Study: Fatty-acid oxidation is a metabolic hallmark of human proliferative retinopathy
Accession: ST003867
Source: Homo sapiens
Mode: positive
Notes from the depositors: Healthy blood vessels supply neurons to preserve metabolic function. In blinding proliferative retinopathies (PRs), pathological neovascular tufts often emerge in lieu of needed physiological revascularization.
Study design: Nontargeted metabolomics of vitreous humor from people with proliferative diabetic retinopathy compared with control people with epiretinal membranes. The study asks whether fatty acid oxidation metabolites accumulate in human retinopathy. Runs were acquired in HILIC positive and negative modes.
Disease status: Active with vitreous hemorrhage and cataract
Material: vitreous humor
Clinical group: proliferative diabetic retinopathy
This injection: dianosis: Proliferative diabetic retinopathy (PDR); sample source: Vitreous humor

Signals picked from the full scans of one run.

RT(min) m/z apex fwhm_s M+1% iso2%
1.74 351.289 1.2e5 7 - -
1.74 207.211 1.1e5 4 - -
1.75 311.294 6.5e5 4 18 -
1.75 253.216 4.3e5 8 - -
1.75 271.227 2.9e5 6 - -
1.75 353.138 2.8e5 5 - -
1.75 297.279 2.6e5 5 - -
1.75 294.206 2.4e5 4 - -
1.75 596.234 2.1e5 3 - -
1.75 528.223 1.8e5 4 - -
1.75 309.279 1.8e5 10 - -
1.75 291.268 1.5e5 6 - -
1.75 365.305 1.4e5 7 - -
1.75 267.268 1.3e5 5 - -
1.75 421.367 1.3e5 5 - -
1.75 411.310 1.3e5 8 - -
1.75 407.352 1.2e5 5 - -
1.75 285.221 1.1e5 4 - -
1.75 351.325 1.1e5 6 - -
1.75 526.431 1.1e5 6 - -
1.76 321.166 1.3e6 4 12 11
1.76 378.212 5.3e5 7 16 -
1.76 327.078 5.1e5 4 - -
1.76 255.232 3.6e5 5 - -
1.76 287.237 3.0e5 5 - -
1.76 156.138 2.8e5 10 - -
1.76 170.096 1.8e5 12 - -
1.76 562.322 1.8e5 5 - -
1.76 341.269 1.5e5 9 - -
1.76 518.260 1.4e5 4 - -
1.76 265.253 1.3e5 7 - -
1.76 211.206 1.3e5 6 - -
1.76 395.316 1.2e5 7 - -
1.76 500.249 1.2e5 4 - -
1.77 269.247 1.4e6 4 15 -
1.77 116.053 1.1e6 7 - -
1.77 578.259 7.4e5 5 29 -
1.77 446.238 5.7e5 6 21 -
1.77 504.280 4.6e5 5 32 -
1.77 273.185 3.8e5 5 - -
1.77 339.289 3.3e5 5 - -
1.77 268.082 3.2e5 4 - -
1.77 337.274 2.8e5 7 - -
1.77 307.263 2.2e5 6 - -
1.77 235.206 2.2e5 9 - -
1.77 177.164 1.6e5 12 - -
1.77 314.269 1.6e5 4 - -
1.77 353.268 1.6e5 7 - -
1.77 327.253 1.5e5 13 - -
1.77 297.058 1.5e5 2 - -
1.77 251.237 1.4e5 7 - -
1.77 225.221 1.4e5 7 - -
1.77 301.216 1.2e5 6 - -
1.78 442.171 1.4e6 4 18 -
1.78 149.060 1.2e6 4 10 -
1.78 281.102 6.4e5 7 - -
1.78 105.033 3.8e5 6 - -
1.78 137.132 3.2e5 12 - -
1.78 355.284 2.8e5 6 - -
1.78 425.144 2.5e5 3 - -
1.78 305.247 2.0e5 8 - -
1.78 485.238 1.7e5 5 - -
1.78 367.284 1.6e5 5 - -
1.78 325.274 1.4e5 7 - -
1.78 381.300 1.2e5 3 - -
1.78 167.034 9.3e5 3 - -
1.78 297.242 7.3e5 7 23 -
1.78 241.216 4.8e5 6 - -
1.78 279.232 4.6e5 10 - -
1.78 502.264 4.4e5 7 - -
1.78 430.243 4.3e5 6 28 -
1.78 734.276 3.0e5 5 46 -
1.78 273.221 2.7e5 9 - -
1.78 291.232 2.7e5 7 - -
1.78 309.242 2.2e5 7 - -
1.78 316.212 2.2e5 9 - -
1.78 277.180 2.1e5 11 - -
1.78 183.174 1.9e5 9 - -
1.78 206.154 1.8e5 4 - -
1.78 237.221 1.7e5 7 - -
1.78 583.215 1.6e5 3 - -
1.78 303.232 1.6e5 9 - -
1.78 205.195 1.6e5 10 - -
1.78 383.279 1.5e5 6 - -
1.78 307.227 1.5e5 8 - -
1.78 315.122 1.5e5 3 - -
1.78 370.149 1.4e5 2 - -
1.78 686.265 1.3e5 2 - -
1.78 259.206 1.2e5 5 - -
1.79 295.227 1.6e6 5 18 -
1.79 341.196 6.9e5 8 17 -
1.79 614.244 5.6e5 4 32 -
1.79 277.216 5.6e5 5 - -
1.79 239.200 3.4e5 9 - -
1.79 269.211 3.2e5 9 - -
1.79 165.164 3.1e5 8 - -
1.79 267.232 2.8e5 8 - -
1.79 293.247 2.7e5 6 - -
1.79 177.055 2.3e5 6 - -
1.79 325.237 2.2e5 6 - -
1.79 223.206 2.1e5 7 - -
1.79 597.218 2.0e5 4 - -
1.79 323.258 1.9e5 9 - -
1.79 225.091 1.8e5 3 - -
1.79 97.101 1.6e5 12 - -
1.79 249.221 1.5e5 8 - -
1.79 358.295 1.5e5 5 - -
1.79 507.199 1.2e5 2 - -
1.79 193.195 1.1e5 9 - -
1.80 502.243 1.5e6 4 28 -
1.80 330.264 8.0e5 5 20 -
1.80 270.279 4.2e5 4 - -
1.80 151.148 3.5e5 11 - -
1.80 283.227 2.5e5 8 - -
1.80 335.220 2.0e5 7 - -
1.80 311.258 1.8e5 9 - -
1.80 203.179 1.5e5 10 - -
1.80 435.295 1.4e5 3 - -
1.81 227.200 1.1e6 4 14 -
1.81 313.237 8.6e5 5 14 -
1.81 324.196 5.5e5 4 - -
1.81 289.216 5.5e5 5 20 -
1.81 435.201 3.8e5 4 - -
1.81 251.201 3.6e5 10 - -
1.81 225.185 3.4e5 9 - -
1.81 265.216 3.4e5 6 - -
1.81 281.211 3.3e5 7 - -
1.81 271.206 2.8e5 6 - -
1.81 553.187 2.2e5 5 - -
1.81 361.237 2.1e5 9 - -
1.81 315.195 2.0e5 4 - -
1.81 492.223 1.8e5 4 - -
1.81 299.222 1.6e5 7 - -
1.81 195.174 1.6e5 11 - -
1.81 339.253 1.5e5 6 - -
1.81 351.253 1.3e5 6 - -
1.82 267.195 1.3e6 5 16 -
1.82 322.180 1.1e6 4 23 -
1.82 180.102 7.1e5 4 - -
1.82 194.118 4.7e5 5 - -
1.82 362.217 4.5e5 9 - -
1.82 191.179 4.4e5 8 - -
1.82 255.195 4.3e5 6 - -
1.82 285.206 4.0e5 6 - -
1.82 568.428 3.3e5 4 45 -
1.82 221.190 3.2e5 7 - -
1.82 283.079 2.9e5 5 - -
1.82 213.185 2.8e5 6 - -
1.82 322.186 2.7e5 7 - -
1.82 346.222 2.4e5 8 - -
1.82 287.200 1.9e5 7 - -
1.82 355.248 1.5e5 4 - -
1.82 275.201 1.3e5 8 - -
1.82 369.227 1.3e5 7 - -
1.83 219.195 9.8e5 4 - -
1.83 115.039 3.7e5 4 - -
1.83 327.216 2.9e5 6 - -
1.83 293.211 2.4e5 8 - -
1.83 408.223 2.1e5 7 - -
1.83 294.155 2.1e5 4 - -
1.83 302.232 2.0e5 8 - -
1.83 231.086 1.7e5 3 - -
1.83 275.237 1.7e5 8 - -
1.83 129.018 1.6e5 3 - -
1.83 305.211 1.4e5 6 - -
1.83 297.076 1.3e5 3 - -
1.83 247.169 1.2e5 6 - -
1.84 253.180 8.9e5 9 17 -
1.84 478.205 6.3e5 4 32 -
1.84 209.190 4.4e5 6 - -
1.84 302.196 3.9e5 6 - -
1.84 311.222 2.9e5 8 - -
1.84 263.201 2.5e5 7 - -
1.84 141.127 2.3e5 7 - -
1.84 418.243 2.2e5 8 - -
1.84 257.175 2.1e5 6 - -
1.84 319.227 1.8e5 7 - -
1.84 341.232 1.7e5 5 - -
1.84 213.076 1.7e5 3 - -
1.84 166.086 1.6e5 4 - -
1.84 282.279 1.5e5 3 - -
1.84 402.249 1.5e5 7 - -
1.84 236.222 1.3e5 3 - -
1.84 476.285 1.3e5 10 - -
1.84 274.201 1.2e5 3 - -
1.84 339.217 1.2e5 5 - -
1.85 334.186 1.5e6 6 14 -
1.85 123.117 1.1e6 10 - -
1.85 227.091 7.1e5 5 - -
1.85 388.160 7.1e5 4 - -
1.85 219.174 6.8e5 7 - -
1.85 329.005 6.0e5 4 - -
1.85 299.113 5.9e5 3 - -
1.85 327.008 5.5e5 4 - -
1.85 449.149 4.1e5 4 - -
1.85 207.174 3.5e5 10 - -
1.85 353.123 3.4e5 4 - -
1.85 283.190 3.4e5 9 - -
1.85 304.175 3.3e5 7 - -
1.85 197.154 3.2e5 9 - -
1.85 265.180 3.2e5 12 - -
1.85 371.134 3.0e5 4 - -
1.85 251.000 2.9e5 4 - -
1.85 113.096 2.7e5 14 - -
1.85 167.143 2.7e5 13 - -
1.85 376.196 2.5e5 7 - -
1.85 279.195 2.3e5 6 - -
1.85 297.206 2.1e5 7 - -
1.85 331.002 2.0e5 3 - -
1.85 329.150 1.9e5 4 - -
1.85 189.164 1.9e5 11 - -
1.85 252.997 1.7e5 3 - -
1.85 122.096 1.5e5 6 - -
1.85 388.233 1.4e5 6 - -
1.85 313.201 1.4e5 7 - -
1.85 201.164 1.4e5 6 - -
1.85 247.206 1.3e5 6 - -
1.85 358.186 1.3e5 4 - -
1.85 261.185 1.3e5 9 - -
1.85 323.222 1.2e5 8 - -
1.85 490.265 1.2e5 7 - -
1.85 343.211 1.1e5 6 - -
1.85 367.248 1.1e5 4 - -
1.85 223.169 5.2e5 6 - -
1.85 271.190 4.6e5 5 - -
1.85 281.175 3.3e5 9 - -
1.85 161.132 2.9e5 8 - -
1.85 243.159 2.5e5 4 - -
1.85 236.113 1.6e5 3 - -
1.85 317.196 1.6e5 3 - -
1.85 299.200 1.3e5 2 - -
1.86 265.104 3.8e5 4 - -
1.86 288.180 3.0e5 5 - -
1.86 185.153 2.1e5 13 - -
1.86 88.021 2.1e5 10 - -
1.86 288.144 2.0e5 5 - -
1.86 343.175 1.4e5 5 - -
1.86 187.148 1.1e5 4 - -
1.87 174.149 1.3e6 3 10 -
1.87 87.044 8.7e5 4 - -
1.87 205.143 7.1e5 3 - -
1.87 317.150 6.2e5 3 32 -
1.87 202.086 6.1e5 4 - -
1.87 140.011 4.7e5 3 - -
1.87 213.148 4.5e5 5 - -
1.87 301.164 4.0e5 7 - -
1.87 299.185 3.8e5 5 - -
1.87 309.206 3.5e5 8 - -
1.87 311.185 3.4e5 8 - -
1.87 229.107 3.2e5 5 - -
1.87 205.159 3.0e5 6 - -
1.87 302.160 2.6e5 7 - -
1.87 336.201 2.3e5 4 - -
1.87 344.243 2.3e5 4 - -
1.87 434.238 2.1e5 7 - -
1.87 258.134 2.0e5 5 - -
1.87 380.228 2.0e5 5 - -
1.87 246.134 1.8e5 3 - -
1.87 258.170 1.8e5 5 - -
1.87 306.191 1.7e5 5 - -
1.87 286.098 1.7e5 8 - -
1.87 364.196 1.6e5 8 - -
1.87 525.197 1.6e5 3 - -
1.87 287.066 1.5e5 5 - -
1.87 358.222 1.5e5 8 - -
1.87 344.207 1.4e5 6 - -
1.87 256.154 1.3e5 3 - -
1.87 329.196 1.3e5 8 - -
1.87 367.211 1.3e5 7 - -
1.87 230.175 1.2e5 3 - -
1.87 436.254 1.2e5 9 - -
1.87 304.212 1.2e5 4 - -
1.87 288.217 1.1e5 3 - -
1.88 318.191 1.7e6 4 16 -
1.88 308.207 1.6e6 3 - -
1.88 113.060 1.6e6 10 - -
1.88 163.133 1.4e6 4 - -
1.88 195.138 1.2e6 5 14 -
1.88 99.044 1.1e6 8 - -
1.88 345.108 8.0e5 3 - -
1.88 173.081 7.8e5 4 - -
1.88 273.170 6.7e5 3 - -
1.88 157.086 6.3e5 8 - -
1.88 255.159 5.9e5 4 - -
1.88 332.170 5.4e5 4 - -
1.88 239.164 5.3e5 7 - -
1.88 241.143 4.9e5 5 - -
1.88 392.228 4.1e5 9 - -
1.88 221.153 3.5e5 11 - -
1.88 241.107 3.5e5 3 - -
1.88 261.242 3.4e5 4 - -
1.88 215.128 3.1e5 7 - -
1.88 145.122 3.0e5 4 - -
1.88 360.202 2.7e5 7 - -
1.88 390.212 2.5e5 7 - -
1.88 159.065 2.5e5 4 - -
1.88 346.186 2.4e5 12 - -
1.88 357.191 2.4e5 5 - -
1.88 189.148 2.4e5 4 - -
1.88 404.228 2.3e5 8 - -
1.88 153.055 2.3e5 5 - -
1.88 233.154 2.2e5 10 - -
1.88 185.081 2.1e5 6 - -
1.88 448.254 2.0e5 9 - -
1.88 360.238 1.8e5 9 - -
1.88 362.181 1.8e5 6 - -
1.88 332.207 1.7e5 7 - -
1.88 350.181 1.6e5 7 - -
1.88 374.181 1.5e5 5 - -
1.88 363.118 1.5e5 5 - -
1.88 420.223 1.4e5 4 - -
1.88 193.086 1.3e5 3 - -
1.88 385.186 1.3e5 3 - -
1.88 290.196 1.3e5 3 - -
1.88 307.190 1.2e5 15 - -
1.88 285.123 1.1e5 2 - -
1.89 99.080 6.2e5 8 - -
1.89 313.162 5.0e5 3 - -
1.89 276.144 4.9e5 4 - -
1.89 540.374 4.7e5 3 - -
1.89 285.170 3.1e5 7 - -
1.89 325.201 3.0e5 11 - -
1.89 374.217 2.6e5 7 - -
1.89 262.165 2.2e5 3 - -
1.89 141.055 2.0e5 9 - -
1.89 330.191 1.8e5 7 - -
1.89 315.144 1.8e5 4 - -
1.89 348.165 1.7e5 4 - -
1.89 300.181 1.5e5 6 - -
1.89 259.118 1.3e5 5 - -
1.89 259.154 1.3e5 2 - -
1.89 420.259 1.3e5 8 - -
1.89 404.264 1.2e5 7 - -
1.90 257.138 4.2e5 8 - -
1.90 229.143 3.9e5 4 - -
1.90 320.170 3.5e5 6 - -
1.90 316.175 2.3e5 8 - -
1.90 244.154 2.3e5 4 - -
1.90 317.305 1.9e5 3 - -
1.90 355.284 1.6e5 4 - -
1.90 262.129 1.3e5 2 - -
1.90 306.300 1.3e5 3 - -
1.90 353.232 1.2e5 7 - -
1.91 120.089 1.4e6 2 10 -
1.91 274.165 9.8e5 5 16 -
1.91 355.224 8.5e5 4 17 -
1.91 133.064 5.2e5 3 - -
1.91 272.149 4.0e5 5 - -
1.91 274.128 2.7e5 4 - -
1.91 304.081 1.4e5 4 - -
1.92 289.274 6.0e5 5 18 -
1.92 246.170 2.7e5 4 - -
1.92 303.289 2.4e5 3 - -
1.92 319.284 1.8e5 3 - -
1.92 522.291 1.3e5 4 - -
1.92 112.084 1.3e5 7 - -
1.92 354.285 7.8e5 3 - -
1.92 127.039 3.7e5 5 - -
1.92 520.509 2.2e5 3 - -
1.92 105.033 1.7e5 3 - -
1.92 459.249 1.6e5 4 - -
1.92 514.316 1.5e5 3 - -
1.93 299.162 1.5e6 3 14 -
1.93 136.084 1.2e6 4 - -
1.93 147.065 1.1e6 3 - -
1.93 133.065 1.1e6 2 15 -
1.93 239.128 9.3e5 8 14 -
1.93 129.054 7.7e5 4 - -
1.93 103.801 7.6e5 4 - -
1.93 421.232 7.2e5 4 22 -
1.93 352.233 5.8e5 3 - -
1.93 279.123 4.5e5 4 - -
1.93 277.107 4.5e5 4 - -
1.93 117.070 4.1e5 3 - -
1.93 263.128 3.8e5 3 - -
1.93 416.226 3.8e5 4 - -
1.93 416.175 3.4e5 4 - -
1.93 105.070 3.1e5 6 - -
1.93 320.207 2.8e5 7 - -
1.93 446.254 2.8e5 5 - -
1.93 99.811 2.4e5 3 - -
1.93 414.255 2.1e5 4 - -
1.93 406.207 2.0e5 9 - -
1.93 104.052 2.0e5 4 - -
1.93 381.129 1.6e5 2 - -
1.93 176.107 1.5e5 3 - -
1.93 173.096 1.5e5 4 - -
1.93 116.079 1.4e5 4 - -
1.93 215.088 1.3e5 4 - -
1.93 415.439 1.3e5 2 - -
1.94 340.357 1.0e6 4 29 -
1.94 275.258 6.0e5 3 - -
1.94 260.149 5.3e5 7 - -
1.94 366.373 4.3e5 3 - -
1.94 488.300 2.5e5 4 - -
1.94 186.185 2.0e5 5 - -
1.94 203.106 1.9e5 7 - -
1.94 132.081 1.6e5 2 - -
1.94 367.201 1.5e5 3 - -
1.94 300.202 1.4e5 3 - -
